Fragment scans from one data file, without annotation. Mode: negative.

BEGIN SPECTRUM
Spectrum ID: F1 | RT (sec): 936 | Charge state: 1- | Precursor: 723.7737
78.9586;143,
96.9696;999,
176.9358;586,
194.9470;515,
198.9188;121,
216.9286;92
END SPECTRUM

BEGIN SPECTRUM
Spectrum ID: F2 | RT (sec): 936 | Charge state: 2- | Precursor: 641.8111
96.9697;871,
176.9364;617,
194.9465;999,
216.9290;324,
544.7583;448,
562.7646;344,
580.7786;367,
598.7900;720,
696.7627;617,
1035.4637;126
END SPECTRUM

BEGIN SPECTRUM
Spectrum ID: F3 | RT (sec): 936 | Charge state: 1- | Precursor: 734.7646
62.8947;96,
78.9587;136,
91.1256;119,
95.8626;120,
96.9698;999,
176.9361;460,
194.9468;158,
198.9180;162,
216.9285;182,
322.1886;161
END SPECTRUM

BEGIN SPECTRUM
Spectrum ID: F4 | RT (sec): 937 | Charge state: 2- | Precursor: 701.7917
96.9699;734,
176.9358;665,
194.9469;999,
216.9282;117,
584.7512;189,
620.7661;365,
664.7153;183,
682.7241;168,
718.7473;707,
1376.4803;111
END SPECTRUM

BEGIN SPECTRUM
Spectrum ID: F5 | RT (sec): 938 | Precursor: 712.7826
78.9588;142,
96.9697;999,
102.9535;93,
176.9360;450,
185.9459;113,
194.9471;435,
205.8099;94,
216.9281;111
END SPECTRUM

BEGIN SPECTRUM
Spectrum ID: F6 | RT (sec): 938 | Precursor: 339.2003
72.9060;19,
78.9588;30,
89.8929;20,
96.9695;32,
187.0787;21,
198.9187;24,
200.9223;39,
218.9348;24,
302.8719;29,
339.2004;999
END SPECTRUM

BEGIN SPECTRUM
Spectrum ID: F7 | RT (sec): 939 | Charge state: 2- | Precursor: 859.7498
176.9357;457,
194.9468;999,
364.4602;204,
468.5829;204,
496.1971;232,
740.7346;980,
838.7129;887,
936.6855;886,
957.4474;278,
1069.6989;255
END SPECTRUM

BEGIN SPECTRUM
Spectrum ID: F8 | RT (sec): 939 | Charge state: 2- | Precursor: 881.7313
176.9351;274,
194.9464;999,
216.9290;268,
303.0243;199,
314.0540;174,
344.2589;176,
578.7891;257,
587.7963;289,
604.0419;230,
980.6550;650
END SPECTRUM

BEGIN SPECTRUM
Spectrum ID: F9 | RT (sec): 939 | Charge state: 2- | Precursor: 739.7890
104.5565;163,
118.6684;150,
172.8262;182,
176.9357;657,
194.9467;999,
537.2384;160,
598.7863;644,
696.7680;712,
1053.1743;191,
1444.8013;205
END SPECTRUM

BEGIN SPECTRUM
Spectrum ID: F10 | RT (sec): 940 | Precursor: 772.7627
96.9695;837,
176.9364;315,
194.9470;505,
424.7965;362,
442.8083;999,
460.8178;898,
478.8297;766,
522.7739;301,
558.7952;153,
576.8054;150
END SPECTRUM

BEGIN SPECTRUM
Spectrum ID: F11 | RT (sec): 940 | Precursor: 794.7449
78.9588;176,
96.9696;999,
176.9359;179,
198.9180;199,
464.7887;376,
482.7959;140,
526.7468;810,
544.7571;724,
562.7651;546,
580.7798;533
END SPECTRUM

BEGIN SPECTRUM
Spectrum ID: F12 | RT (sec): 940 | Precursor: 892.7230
96.9695;769,
176.9368;320,
194.9458;280,
526.7465;309,
538.6282;262,
544.7538;999,
562.7679;372,
580.7735;831,
598.7892;844,
674.9853;222
END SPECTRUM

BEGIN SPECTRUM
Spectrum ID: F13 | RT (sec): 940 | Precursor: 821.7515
79.8967;131,
91.1119;175,
96.9696;999,
152.1042;163,
176.9360;824,
179.1734;155,
194.9467;724,
216.9278;221,
386.2128;162,
617.6652;201
END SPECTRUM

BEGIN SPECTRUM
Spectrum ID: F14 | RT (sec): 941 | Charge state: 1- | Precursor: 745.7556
91.1252;126,
96.9699;999,
176.9362;579,
194.9467;215,
198.9176;294,
216.9291;688,
265.8940;146,
341.7046;131,
417.9355;137
END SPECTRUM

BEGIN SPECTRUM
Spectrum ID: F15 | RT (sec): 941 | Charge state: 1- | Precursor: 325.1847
59.9668;6,
104.8868;6,
104.9276;6,
106.0334;6,
143.0090;7,
183.0121;41,
325.1846;999
END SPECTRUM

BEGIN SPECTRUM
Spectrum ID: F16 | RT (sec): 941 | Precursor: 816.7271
96.9697;999,
135.8504;203,
292.8795;207,
415.4832;205,
566.7382;836,
584.7510;383,
646.7061;224,
716.3897;191,
761.8024;261,
774.1130;214
END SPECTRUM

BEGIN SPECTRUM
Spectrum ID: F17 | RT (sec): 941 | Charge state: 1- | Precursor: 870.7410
96.9697;906,
176.9359;308,
194.9462;799,
322.0128;211,
442.8076;999,
460.8154;785,
478.8280;793,
536.8652;229,
576.8056;248,
762.2900;218
END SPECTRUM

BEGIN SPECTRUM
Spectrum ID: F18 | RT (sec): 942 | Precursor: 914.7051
96.9697;999,
216.9283;238,
298.1018;203,
566.7380;407,
584.7470;245,
602.7620;384,
620.7714;240,
646.7042;282,
664.7107;210,
900.6359;250
END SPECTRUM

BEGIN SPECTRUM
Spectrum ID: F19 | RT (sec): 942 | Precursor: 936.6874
88.9587;540,
96.9694;999,
201.9733;494,
317.1704;554,
490.3561;636,
589.4545;559,
650.6747;898,
667.8832;633,
686.6948;980
END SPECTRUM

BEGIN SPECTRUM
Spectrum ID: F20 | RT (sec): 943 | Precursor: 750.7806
96.9696;481,
176.9370;205,
194.9465;376,
216.9279;241,
318.8775;93,
336.8873;125,
402.8161;233,
420.8251;416,
438.8345;474,
456.8467;999
END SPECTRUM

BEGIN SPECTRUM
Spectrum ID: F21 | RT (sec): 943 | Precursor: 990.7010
78.9588;301,
96.9695;867,
166.0710;243,
216.9270;300,
537.2675;252,
544.7545;829,
562.7593;372,
574.4551;321,
598.7856;999,
955.0581;254
END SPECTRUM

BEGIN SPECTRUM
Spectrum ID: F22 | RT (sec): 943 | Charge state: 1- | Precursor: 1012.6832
78.9588;578,
96.9700;546,
232.1479;574,
335.1917;561,
340.0688;560,
566.7382;955,
584.7443;584,
646.7062;690,
664.7169;688,
718.7538;999
END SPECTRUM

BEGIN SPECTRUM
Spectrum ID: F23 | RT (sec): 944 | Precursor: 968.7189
78.9593;184,
96.9697;462,
116.0472;207,
150.1379;204,
173.0163;185,
194.9470;471,
411.7591;226,
460.8194;284,
576.8065;999,
723.3093;229
END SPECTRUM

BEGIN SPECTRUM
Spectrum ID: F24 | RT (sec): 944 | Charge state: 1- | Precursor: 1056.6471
118.0307;593,
223.1653;754,
260.8435;774,
279.2834;642,
458.3044;791,
690.6723;932,
708.6878;999
END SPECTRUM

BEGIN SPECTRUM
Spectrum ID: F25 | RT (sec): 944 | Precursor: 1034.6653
96.9699;618,
102.1195;639,
251.3038;502,
452.3552;536,
525.8848;568,
537.3017;571,
686.6935;999,
704.7137;839
END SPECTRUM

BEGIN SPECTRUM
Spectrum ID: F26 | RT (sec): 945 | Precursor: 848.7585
96.9695;772,
183.9070;218,
194.9464;843,
292.7225;211,
319.3014;218,
336.8928;245,
438.8319;286,
456.8450;999,
589.8982;210,
839.3254;219
END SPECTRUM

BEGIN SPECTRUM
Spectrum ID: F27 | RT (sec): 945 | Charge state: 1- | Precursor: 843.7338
96.9696;999,
176.9358;389,
194.9465;258,
198.9194;226,
216.9287;366,
371.8111;180,
376.0788;182,
437.9539;226,
539.0671;208,
544.1258;243
END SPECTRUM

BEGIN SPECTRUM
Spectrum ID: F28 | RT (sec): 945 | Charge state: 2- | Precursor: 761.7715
176.9370;776,
194.9465;999,
537.8151;133,
686.6921;150,
704.7050;147,
722.7135;155,
740.7283;392,
838.7064;779,
1328.2167;145,
1351.8838;136
END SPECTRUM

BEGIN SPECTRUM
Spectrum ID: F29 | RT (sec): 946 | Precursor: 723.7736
78.9588;157,
96.9695;999,
158.9246;126,
176.9354;545,
194.9468;496,
216.9288;188,
438.7092;118,
521.0869;136,
705.0319;161
END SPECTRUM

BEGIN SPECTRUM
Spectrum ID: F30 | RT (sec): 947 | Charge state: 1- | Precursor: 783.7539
78.9588;202,
96.9697;999,
167.1135;124,
176.9369;259,
194.9465;461,
198.9181;126,
216.9280;234,
237.0776;122,
447.9810;144,
619.3613;157
END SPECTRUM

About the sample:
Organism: Homo sapiens
Instrument: Thermo Q Exactive Orbitrap
Strain: LNCaP AI
Material: LNCaP AI cells
Extract: butanol-methanol (1:1)
Method: negative polarity, reversed-phase C18
Sample: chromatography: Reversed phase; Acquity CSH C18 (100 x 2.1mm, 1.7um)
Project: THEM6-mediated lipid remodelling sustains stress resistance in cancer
